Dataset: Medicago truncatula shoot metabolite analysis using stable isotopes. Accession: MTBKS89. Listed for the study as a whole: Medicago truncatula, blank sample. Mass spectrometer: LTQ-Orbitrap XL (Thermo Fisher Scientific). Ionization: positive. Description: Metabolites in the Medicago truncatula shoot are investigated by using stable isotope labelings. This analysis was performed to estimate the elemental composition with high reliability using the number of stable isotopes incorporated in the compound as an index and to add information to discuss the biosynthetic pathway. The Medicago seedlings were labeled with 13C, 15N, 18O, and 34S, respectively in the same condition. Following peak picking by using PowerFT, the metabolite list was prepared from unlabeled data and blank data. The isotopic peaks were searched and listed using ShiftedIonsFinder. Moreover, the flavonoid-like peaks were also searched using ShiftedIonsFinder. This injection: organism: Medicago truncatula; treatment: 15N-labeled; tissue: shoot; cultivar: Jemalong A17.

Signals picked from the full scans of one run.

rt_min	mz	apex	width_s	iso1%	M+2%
25.39	797.433	1.7e5	16	46	-
25.43	603.214	5.7e5	14	22	-
25.43	1061.518	3.9e5	12	56	18
25.43	867.299	2.8e5	12	34	-
25.43	791.371	1.4e5	12	45	-
25.43	959.486	1.2e5	12	-	-
25.43	1386.126	1.2e5	9	-	-
25.43	975.481	1.2e5	14	-	-
25.43	1207.576	1.1e5	9	64	-
25.43	663.375	1.1e5	12	-	-
25.47	1138.566	4.2e5	9	60	23
25.47	580.247	2.5e5	9	59	-
25.47	1407.605	1.9e5	14	70	29
25.47	1091.528	1.8e5	14	48	18
25.47	1143.521	1.6e5	9	57	-
25.47	1223.571	1.5e5	12	64	24
25.47	808.397	1.2e5	14	35	-
25.55	989.460	4.1e5	9	47	-
25.55	1003.476	3.9e5	9	47	-
25.55	857.418	3.0e5	9	49	-
25.55	1289.543	2.8e5	9	69	-
25.58	521.260	5.0e5	9	23	-
25.58	727.294	3.2e5	9	43	-
25.58	709.283	1.8e5	9	-	-
25.58	503.249	1.5e5	9	-	-
25.58	726.298	1.1e5	9	-	-
25.58	543.242	1.1e5	9	-	-
25.62	975.518	2.0e5	11	48	18
25.62	168.523	1.2e5	9	-	-
25.62	180.031	1.1e5	9	-	-
25.66	474.234	5.8e5	11	21	-
25.66	439.197	4.9e5	9	20	-
25.66	267.100	3.2e5	9	-	-
25.66	248.081	2.8e5	11	21	-
25.66	1149.534	2.2e5	9	51	-
25.66	266.103	2.0e5	11	-	-
25.66	191.143	1.7e5	11	-	-
25.66	503.269	1.2e5	11	-	-
25.70	735.256	3.6e5	17	27	-
25.70	1275.563	3.0e5	11	65	23
